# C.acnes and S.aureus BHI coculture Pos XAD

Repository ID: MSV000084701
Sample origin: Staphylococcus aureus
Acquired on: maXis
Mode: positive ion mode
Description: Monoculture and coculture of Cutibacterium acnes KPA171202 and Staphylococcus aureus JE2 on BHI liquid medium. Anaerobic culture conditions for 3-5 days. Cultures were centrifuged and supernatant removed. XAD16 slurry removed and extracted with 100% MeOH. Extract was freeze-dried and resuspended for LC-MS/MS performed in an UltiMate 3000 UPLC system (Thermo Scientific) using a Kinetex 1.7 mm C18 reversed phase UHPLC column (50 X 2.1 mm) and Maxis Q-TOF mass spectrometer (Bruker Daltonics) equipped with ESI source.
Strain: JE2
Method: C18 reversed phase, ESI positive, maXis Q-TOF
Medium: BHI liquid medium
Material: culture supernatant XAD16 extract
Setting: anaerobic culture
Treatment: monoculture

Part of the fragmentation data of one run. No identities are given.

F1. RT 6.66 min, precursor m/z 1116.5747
[213.127, 6]  [215.128, 8]  [229.150, 6]  [230.114, 24]  [244.131, 9]  [245.110, 17]  [284.134, 5]  [326.208, 6]  [337.225, 21]  [344.178, 18]  [345.181, 6]  [359.161, 7]  [360.161, 5]  [360.199, 5]  [365.218, 46]  [366.220, 17]  [383.221, 4]  [397.208, 4]  [408.189, 5]  [411.206, 5]  [440.244, 13]  [455.230, 4]  [506.230, 6]  [577.303, 4]  [594.325, 100]  [595.327, 29]  [596.326, 10]  [610.307, 6]  [613.226, 4]  [616.302, 5]  [660.294, 6]  [869.325, 5]  [870.442, 11]  [871.456, 5]  [923.414, 7]  [926.502, 6]

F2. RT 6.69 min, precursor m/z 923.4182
[136.077, 15]  [155.081, 6]  [183.148, 7]  [185.090, 23]  [197.124, 11]  [204.095, 7]  [211.143, 17]  [213.083, 7]  [215.138, 7]  [216.138, 7]  [225.120, 7]  [229.153, 38]  [230.115, 13]  [244.130, 20]  [245.089, 6]  [245.117, 9]  [253.117, 12]  [254.119, 13]  [274.087, 7]  [301.154, 7]  [326.205, 12]  [332.160, 14]  [340.149, 30]  [344.178, 16]  [350.168, 100]  [351.171, 17]  [383.189, 16]  [384.191, 11]  [411.187, 41]  [412.184, 9]  [440.250, 6]  [513.229, 17]  [574.249, 9]  [583.326, 9]  [584.326, 6]  [923.418, 14]

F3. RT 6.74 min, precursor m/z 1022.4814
[133.086, 12]  [177.116, 9]  [211.138, 10]  [226.119, 8]  [227.105, 8]  [229.155, 25]  [230.114, 22]  [244.129, 19]  [245.111, 22]  [274.092, 13]  [284.124, 19]  [326.203, 8]  [344.180, 19]  [355.194, 11]  [383.192, 23]  [384.183, 8]  [397.206, 29]  [468.285, 26]  [496.276, 58]  [497.282, 17]  [527.210, 9]  [567.349, 10]  [583.329, 10]  [584.336, 9]  [595.344, 38]  [596.351, 10]  [724.387, 21]  [725.399, 13]  [793.404, 11]  [794.416, 8]  [827.431, 8]  [828.440, 9]  [924.510, 54]  [925.507, 29]  [926.499, 10]  [1022.483, 100]

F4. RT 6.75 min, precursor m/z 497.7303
[116.070, 100]  [117.071, 9]  [120.083, 9]  [133.088, 12]  [136.075, 57]  [140.147, 9]  [154.157, 11]  [177.110, 11]  [211.147, 7]  [215.139, 46]  [229.153, 11]  [230.081, 12]  [231.059, 11]  [233.129, 27]  [244.092, 31]  [245.090, 11]  [248.084, 13]  [253.227, 35]  [261.122, 14]  [261.155, 8]  [262.103, 17]  [263.115, 7]  [267.122, 12]  [279.132, 15]  [281.227, 7]  [331.122, 8]  [341.106, 9]  [342.093, 10]  [359.123, 31]  [360.125, 10]  [409.168, 10]  [427.180, 7]  [438.155, 7]  [443.153, 8]  [461.170, 20]  [489.159, 9]

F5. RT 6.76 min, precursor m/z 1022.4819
[201.125, 4]  [229.152, 7]  [244.129, 12]  [245.112, 18]  [284.121, 18]  [312.157, 5]  [360.192, 4]  [369.215, 6]  [383.191, 23]  [384.194, 10]  [397.211, 25]  [398.218, 6]  [428.139, 5]  [429.234, 6]  [468.280, 6]  [469.280, 5]  [496.274, 39]  [497.279, 17]  [567.369, 5]  [568.348, 5]  [583.320, 10]  [595.343, 31]  [596.358, 6]  [625.314, 7]  [640.290, 5]  [724.387, 10]  [725.387, 9]  [793.417, 11]  [826.372, 4]  [827.439, 7]  [906.501, 5]  [923.413, 7]  [924.505, 43]  [925.512, 18]  [926.501, 11]  [1022.484, 100]

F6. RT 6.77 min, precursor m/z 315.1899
[97.027, 6]  [106.077, 1]  [110.035, 3]  [110.091, 1]  [126.114, 1]  [129.045, 1]  [134.026, 1]  [135.030, 18]  [136.028, 1]  [143.069, 1]  [146.021, 2]  [152.056, 100]  [153.041, 17]  [154.042, 4]  [156.103, 8]  [162.058, 2]  [164.045, 1]  [168.112, 1]  [168.138, 2]  [180.078, 2]  [185.074, 2]  [185.120, 2]  [193.132, 2]  [200.164, 2]  [206.051, 2]  [241.094, 2]  [243.063, 2]  [269.135, 2]  [273.132, 2]  [275.111, 2]  [299.168, 2]  [313.182, 2]

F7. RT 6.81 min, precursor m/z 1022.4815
[169.133, 4]  [197.130, 4]  [229.152, 5]  [244.132, 5]  [245.114, 7]  [284.120, 15]  [300.151, 4]  [330.163, 3]  [344.179, 3]  [355.194, 3]  [369.214, 5]  [383.192, 15]  [384.195, 4]  [397.206, 16]  [429.237, 4]  [468.277, 14]  [496.274, 40]  [497.275, 14]  [527.212, 5]  [567.346, 8]  [595.345, 26]  [596.349, 11]  [625.316, 4]  [640.295, 4]  [724.385, 14]  [725.396, 5]  [728.384, 4]  [793.406, 4]  [825.430, 8]  [826.437, 4]  [906.497, 5]  [923.409, 6]  [924.503, 43]  [925.509, 23]  [926.505, 7]  [1022.480, 100]

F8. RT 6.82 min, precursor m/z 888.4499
[155.079, 5]  [183.150, 2]  [186.075, 3]  [211.142, 2]  [215.138, 3]  [226.120, 2]  [227.097, 1]  [229.154, 61]  [230.114, 3]  [230.158, 6]  [236.139, 1]  [244.129, 3]  [245.113, 3]  [252.133, 5]  [268.164, 1]  [270.146, 3]  [274.092, 5]  [286.174, 19]  [287.176, 2]  [292.101, 1]  [326.204, 2]  [331.164, 1]  [337.222, 7]  [340.157, 1]  [344.176, 5]  [345.185, 2]  [359.158, 30]  [360.167, 6]  [365.216, 5]  [383.228, 100]  [384.232, 22]  [385.237, 4]  [506.228, 8]  [507.219, 2]  [627.351, 1]  [660.302, 1]

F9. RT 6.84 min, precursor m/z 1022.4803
[169.132, 6]  [197.126, 5]  [244.128, 4]  [245.115, 5]  [284.121, 14]  [312.155, 4]  [330.163, 4]  [369.209, 8]  [383.194, 17]  [397.206, 22]  [398.210, 5]  [428.141, 4]  [429.229, 5]  [468.283, 11]  [496.275, 46]  [497.280, 11]  [527.211, 4]  [567.347, 9]  [568.350, 4]  [583.319, 4]  [595.344, 22]  [596.351, 11]  [625.318, 7]  [640.303, 4]  [673.346, 4]  [724.385, 14]  [725.385, 4]  [793.414, 8]  [794.412, 4]  [825.435, 10]  [827.439, 4]  [923.413, 5]  [924.502, 45]  [925.511, 22]  [926.510, 5]  [1022.482, 100]

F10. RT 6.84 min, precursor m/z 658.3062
[102.067, 1]  [116.071, 1]  [117.090, 1]  [129.090, 2]  [133.085, 6]  [148.059, 2]  [170.056, 1]  [173.117, 2]  [177.113, 3]  [181.096, 1]  [183.081, 1]  [183.153, 2]  [195.071, 1]  [199.108, 3]  [211.141, 3]  [217.134, 3]  [227.103, 2]  [228.103, 2]  [229.156, 3]  [230.162, 2]  [235.156, 2]  [239.141, 1]  [244.124, 2]  [245.113, 100]  [246.114, 14]  [247.113, 3]  [265.164, 1]  [267.091, 2]  [267.132, 29]  [268.135, 3]  [303.181, 4]  [305.147, 1]  [326.204, 1]  [331.172, 2]  [414.199, 4]  [656.297, 2]

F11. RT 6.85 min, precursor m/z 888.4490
[155.082, 6]  [183.147, 4]  [201.122, 3]  [204.086, 6]  [211.143, 3]  [213.081, 3]  [217.130, 4]  [226.125, 3]  [227.100, 3]  [229.153, 67]  [230.113, 10]  [230.156, 7]  [244.130, 6]  [245.112, 7]  [252.128, 4]  [263.139, 3]  [274.090, 12]  [286.177, 20]  [287.174, 4]  [292.103, 7]  [316.185, 2]  [326.167, 3]  [326.202, 3]  [329.182, 3]  [337.222, 7]  [344.178, 9]  [345.176, 3]  [359.159, 27]  [360.156, 4]  [365.214, 4]  [383.227, 100]  [384.229, 21]  [413.206, 3]  [455.256, 3]  [506.234, 4]  [583.317, 3]

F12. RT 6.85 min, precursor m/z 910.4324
[155.082, 7]  [211.145, 7]  [212.099, 8]  [215.136, 12]  [227.102, 5]  [229.154, 24]  [230.112, 8]  [230.155, 6]  [233.137, 4]  [244.128, 29]  [245.110, 10]  [284.125, 6]  [286.176, 9]  [326.196, 6]  [327.165, 4]  [344.184, 8]  [360.198, 7]  [366.143, 4]  [383.230, 14]  [384.235, 8]  [428.209, 7]  [431.219, 4]  [440.244, 7]  [459.225, 4]  [516.206, 4]  [576.270, 5]  [583.324, 6]  [584.330, 4]  [593.236, 4]  [638.338, 5]  [674.350, 4]  [693.269, 5]  [797.355, 9]  [798.355, 9]  [908.422, 6]  [910.436, 100]

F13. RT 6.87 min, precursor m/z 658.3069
[129.090, 5]  [131.069, 3]  [133.084, 28]  [134.088, 3]  [138.093, 3]  [144.077, 3]  [147.104, 5]  [173.092, 4]  [175.096, 3]  [177.113, 21]  [178.112, 3]  [183.151, 9]  [187.101, 4]  [191.129, 8]  [198.128, 3]  [205.140, 3]  [209.137, 3]  [211.144, 11]  [213.089, 3]  [217.129, 5]  [221.133, 8]  [229.154, 8]  [230.111, 6]  [244.128, 12]  [245.112, 100]  [246.117, 14]  [267.133, 32]  [297.191, 3]  [303.179, 13]  [304.182, 3]  [316.180, 3]  [326.207, 3]  [331.178, 4]  [360.187, 6]  [365.213, 3]  [392.175, 3]

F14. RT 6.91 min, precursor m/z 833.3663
[116.069, 8]  [120.081, 9]  [136.076, 11]  [157.098, 11]  [159.076, 16]  [175.096, 6]  [177.109, 13]  [183.148, 8]  [185.091, 11]  [191.125, 6]  [197.131, 7]  [211.144, 8]  [212.105, 8]  [215.138, 12]  [217.123, 5]  [226.124, 7]  [229.154, 29]  [230.112, 14]  [243.129, 6]  [244.127, 14]  [245.111, 11]  [260.123, 100]  [261.127, 18]  [326.202, 9]  [340.156, 9]  [344.171, 5]  [345.181, 7]  [383.190, 19]  [390.235, 6]  [411.185, 56]  [412.185, 6]  [423.182, 12]  [463.229, 6]  [546.255, 6]  [575.259, 5]  [586.297, 6]

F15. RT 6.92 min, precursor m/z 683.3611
[133.059, 3]  [133.087, 2]  [197.125, 1]  [213.086, 13]  [214.109, 2]  [229.152, 2]  [230.113, 100]  [231.115, 11]  [232.119, 1]  [242.100, 2]  [244.131, 2]  [327.189, 4]  [329.179, 2]  [355.185, 12]  [356.191, 2]  [454.255, 1]  [455.261, 1]

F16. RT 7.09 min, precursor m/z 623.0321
[117.094, 5]  [133.087, 15]  [177.111, 7]  [183.110, 6]  [183.148, 7]  [201.122, 11]  [211.107, 6]  [215.134, 5]  [228.132, 16]  [229.154, 25]  [244.132, 5]  [245.113, 11]  [248.977, 5]  [266.154, 5]  [284.121, 20]  [289.945, 6]  [312.156, 9]  [331.950, 15]  [351.201, 8]  [351.956, 7]  [360.189, 8]  [393.971, 22]  [395.968, 7]  [397.210, 7]  [413.974, 22]  [415.972, 11]  [455.987, 20]  [457.985, 7]  [475.992, 16]  [477.987, 44]  [478.992, 5]  [540.008, 100]  [541.009, 11]  [558.014, 30]  [559.026, 6]  [623.030, 98]

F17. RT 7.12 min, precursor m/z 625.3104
[133.085, 4]  [136.077, 3]  [152.059, 2]  [177.112, 3]  [183.149, 3]  [191.128, 2]  [201.122, 6]  [204.136, 2]  [211.145, 2]  [228.134, 12]  [229.153, 14]  [230.113, 3]  [230.162, 2]  [239.212, 2]  [245.112, 5]  [263.139, 4]  [281.149, 3]  [284.121, 4]  [302.171, 3]  [327.204, 2]  [331.164, 2]  [351.211, 7]  [352.212, 3]  [360.186, 8]  [369.210, 2]  [379.197, 2]  [397.201, 5]  [398.207, 3]  [428.137, 2]  [477.988, 4]  [496.278, 2]  [540.005, 6]  [541.013, 3]  [558.016, 2]  [622.028, 100]  [623.029, 42]

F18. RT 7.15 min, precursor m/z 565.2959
[120.079, 3]  [127.077, 3]  [133.060, 7]  [133.085, 8]  [147.100, 7]  [175.082, 4]  [177.115, 8]  [191.127, 9]  [193.097, 71]  [194.101, 9]  [197.129, 5]  [198.123, 9]  [213.085, 9]  [215.143, 5]  [221.092, 39]  [222.095, 7]  [226.119, 36]  [227.121, 5]  [229.155, 4]  [230.112, 100]  [231.117, 17]  [243.137, 8]  [244.132, 6]  [311.201, 4]  [318.142, 5]  [339.203, 8]  [356.214, 4]  [371.194, 5]  [446.203, 12]  [447.207, 4]  [451.215, 5]  [455.258, 4]  [468.248, 23]  [469.248, 6]  [559.286, 10]  [563.381, 4]

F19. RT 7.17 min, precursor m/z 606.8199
[120.078, 7]  [133.086, 19]  [134.089, 6]  [136.075, 47]  [173.091, 7]  [177.112, 27]  [183.150, 21]  [191.128, 15]  [203.098, 5]  [213.087, 15]  [217.135, 14]  [221.132, 6]  [227.106, 14]  [229.155, 27]  [230.113, 100]  [231.116, 6]  [233.128, 6]  [235.155, 9]  [238.147, 5]  [244.127, 7]  [245.124, 12]  [252.132, 7]  [310.156, 6]  [327.203, 6]  [337.225, 26]  [338.223, 12]  [344.174, 7]  [351.199, 6]  [358.195, 6]  [365.222, 17]  [366.222, 6]  [389.215, 6]  [399.200, 8]  [453.210, 6]  [472.238, 7]  [594.317, 6]

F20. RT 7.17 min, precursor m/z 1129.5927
[120.082, 8]  [211.147, 13]  [221.093, 35]  [226.119, 12]  [229.152, 12]  [230.111, 27]  [244.126, 12]  [245.112, 10]  [263.144, 6]  [274.095, 9]  [318.130, 6]  [329.172, 9]  [335.168, 8]  [339.203, 6]  [344.178, 8]  [356.215, 7]  [360.189, 12]  [425.224, 6]  [446.202, 45]  [447.204, 11]  [455.286, 7]  [468.239, 16]  [469.246, 14]  [559.287, 55]  [560.294, 13]  [581.329, 13]  [584.323, 6]  [660.334, 7]  [680.397, 9]  [688.331, 100]  [689.339, 31]  [690.356, 10]  [801.412, 74]  [802.422, 28]  [900.482, 38]  [901.487, 31]

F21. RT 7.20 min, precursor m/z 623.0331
[120.080, 6]  [133.085, 11]  [155.082, 7]  [177.110, 9]  [188.146, 5]  [201.124, 6]  [204.142, 8]  [228.133, 8]  [229.155, 9]  [230.113, 5]  [244.128, 8]  [245.111, 10]  [269.936, 9]  [284.124, 18]  [289.942, 6]  [291.931, 7]  [330.162, 5]  [331.952, 14]  [349.960, 7]  [351.202, 9]  [351.956, 6]  [369.223, 5]  [373.967, 5]  [393.969, 22]  [397.206, 8]  [413.976, 13]  [415.972, 26]  [455.987, 15]  [457.977, 6]  [475.991, 15]  [477.988, 42]  [540.005, 85]  [541.009, 12]  [558.015, 33]  [602.025, 5]  [623.031, 100]

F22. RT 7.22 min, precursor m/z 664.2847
[101.065, 4]  [102.055, 5]  [116.073, 5]  [117.090, 5]  [120.083, 5]  [133.087, 11]  [136.075, 74]  [137.080, 7]  [155.092, 6]  [167.089, 5]  [169.138, 7]  [170.056, 6]  [173.091, 5]  [177.112, 6]  [183.152, 6]  [199.108, 5]  [203.102, 100]  [204.104, 8]  [211.140, 5]  [215.082, 5]  [215.136, 8]  [229.103, 5]  [229.152, 7]  [230.114, 7]  [231.125, 5]  [233.128, 5]  [244.126, 10]  [251.109, 4]  [263.138, 6]  [271.123, 5]  [280.143, 10]  [281.160, 5]  [284.126, 6]  [333.165, 8]  [388.135, 5]  [622.026, 13]

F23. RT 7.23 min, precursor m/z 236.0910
[103.055, 8]  [109.063, 6]  [119.087, 6]  [120.080, 54]  [121.086, 15]  [129.039, 3]  [136.110, 3]  [137.100, 3]  [146.024, 3]  [167.095, 7]  [177.162, 3]  [178.121, 100]  [179.113, 4]  [179.132, 4]  [199.090, 3]

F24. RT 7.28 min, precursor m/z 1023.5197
[133.060, 3]  [147.078, 4]  [183.152, 4]  [197.133, 5]  [211.146, 5]  [215.143, 6]  [217.129, 4]  [229.154, 14]  [230.117, 6]  [230.156, 6]  [244.126, 6]  [245.116, 16]  [246.109, 4]  [284.116, 5]  [312.199, 4]  [316.194, 4]  [344.178, 4]  [360.189, 4]  [373.166, 3]  [383.228, 33]  [384.230, 17]  [385.242, 5]  [405.206, 3]  [440.272, 6]  [441.259, 4]  [473.250, 4]  [527.231, 4]  [583.319, 6]  [584.337, 4]  [627.351, 9]  [628.349, 5]  [629.359, 4]  [827.444, 10]  [910.435, 5]  [911.427, 4]  [1023.517, 100]

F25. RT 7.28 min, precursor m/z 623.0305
[125.991, 5]  [133.083, 6]  [168.002, 4]  [177.111, 6]  [191.132, 5]  [201.127, 5]  [228.133, 4]  [229.157, 11]  [230.115, 5]  [263.146, 4]  [267.946, 5]  [283.130, 4]  [287.953, 4]  [289.941, 8]  [292.924, 5]  [331.955, 8]  [351.203, 5]  [351.960, 9]  [352.208, 4]  [352.944, 5]  [353.947, 6]  [393.967, 20]  [395.965, 7]  [413.975, 16]  [415.971, 9]  [433.976, 4]  [455.985, 19]  [457.977, 7]  [475.993, 16]  [477.991, 23]  [478.988, 5]  [479.990, 4]  [540.005, 77]  [541.015, 8]  [558.013, 28]  [623.032, 100]

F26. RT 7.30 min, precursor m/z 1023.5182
[187.099, 4]  [203.095, 5]  [204.094, 5]  [211.140, 7]  [212.101, 6]  [229.154, 13]  [230.114, 10]  [244.130, 10]  [245.112, 29]  [260.120, 6]  [286.178, 5]  [302.166, 4]  [303.170, 4]  [326.210, 6]  [344.195, 7]  [360.178, 4]  [381.186, 5]  [383.227, 48]  [384.236, 14]  [440.252, 8]  [453.178, 4]  [455.268, 5]  [456.265, 4]  [519.289, 6]  [556.333, 5]  [583.322, 18]  [584.318, 5]  [628.350, 8]  [629.354, 4]  [796.370, 6]  [827.426, 11]  [828.428, 5]  [910.433, 9]  [911.436, 12]  [925.509, 5]  [1023.517, 100]

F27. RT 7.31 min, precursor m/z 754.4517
[129.103, 2]  [136.071, 2]  [147.074, 6]  [169.134, 6]  [174.127, 11]  [175.130, 2]  [183.145, 2]  [188.144, 10]  [189.144, 2]  [197.129, 2]  [211.142, 4]  [227.108, 2]  [229.156, 5]  [230.115, 2]  [244.128, 100]  [245.132, 15]  [246.140, 2]  [287.211, 26]  [288.212, 6]  [299.135, 2]  [315.149, 2]  [315.205, 67]  [316.211, 16]  [376.221, 2]  [404.189, 2]  [412.206, 2]  [412.257, 16]  [413.258, 5]  [432.180, 2]  [440.249, 15]  [441.244, 3]  [473.276, 9]  [474.279, 2]  [483.329, 3]  [511.324, 13]  [512.329, 5]

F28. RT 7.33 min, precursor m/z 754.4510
[116.071, 2]  [147.076, 9]  [169.130, 11]  [174.128, 14]  [182.119, 3]  [183.143, 3]  [188.143, 12]  [197.128, 5]  [211.143, 4]  [212.097, 2]  [215.138, 3]  [227.102, 4]  [229.150, 6]  [244.129, 100]  [245.131, 17]  [246.134, 3]  [253.186, 3]  [280.130, 2]  [287.209, 37]  [288.214, 8]  [315.205, 63]  [316.207, 14]  [326.204, 2]  [344.183, 2]  [360.193, 3]  [376.219, 2]  [412.260, 16]  [413.260, 4]  [432.186, 3]  [440.250, 10]  [441.246, 3]  [473.274, 19]  [474.280, 5]  [511.329, 12]  [512.332, 3]  [529.237, 2]

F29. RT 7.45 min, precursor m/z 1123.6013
[227.101, 7]  [229.118, 7]  [229.149, 5]  [245.110, 4]  [247.128, 10]  [295.164, 52]  [296.169, 7]  [314.185, 14]  [342.180, 7]  [344.180, 80]  [345.186, 15]  [392.217, 43]  [393.218, 12]  [454.229, 12]  [455.261, 12]  [472.237, 34]  [472.288, 5]  [473.245, 5]  [486.258, 8]  [487.273, 4]  [511.290, 25]  [512.295, 7]  [539.286, 100]  [540.287, 27]  [541.291, 7]  [583.326, 40]  [584.325, 12]  [585.322, 5]  [624.367, 7]  [652.370, 76]  [653.373, 34]  [654.379, 7]  [669.393, 9]  [780.431, 24]  [781.432, 12]  [926.492, 8]

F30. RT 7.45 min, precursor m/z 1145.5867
[203.101, 6]  [229.157, 12]  [244.129, 5]  [245.111, 5]  [295.163, 6]  [316.181, 4]  [326.207, 4]  [342.172, 5]  [344.179, 19]  [345.186, 4]  [373.173, 4]  [392.220, 12]  [393.211, 4]  [401.206, 4]  [439.292, 6]  [440.246, 7]  [453.252, 6]  [455.243, 4]  [472.240, 11]  [511.287, 6]  [512.291, 6]  [539.288, 18]  [540.300, 13]  [583.322, 14]  [584.330, 5]  [585.323, 5]  [586.319, 4]  [652.367, 18]  [653.271, 4]  [653.370, 11]  [669.409, 5]  [780.433, 5]  [781.429, 12]  [827.433, 4]  [1046.499, 4]  [1145.590, 100]
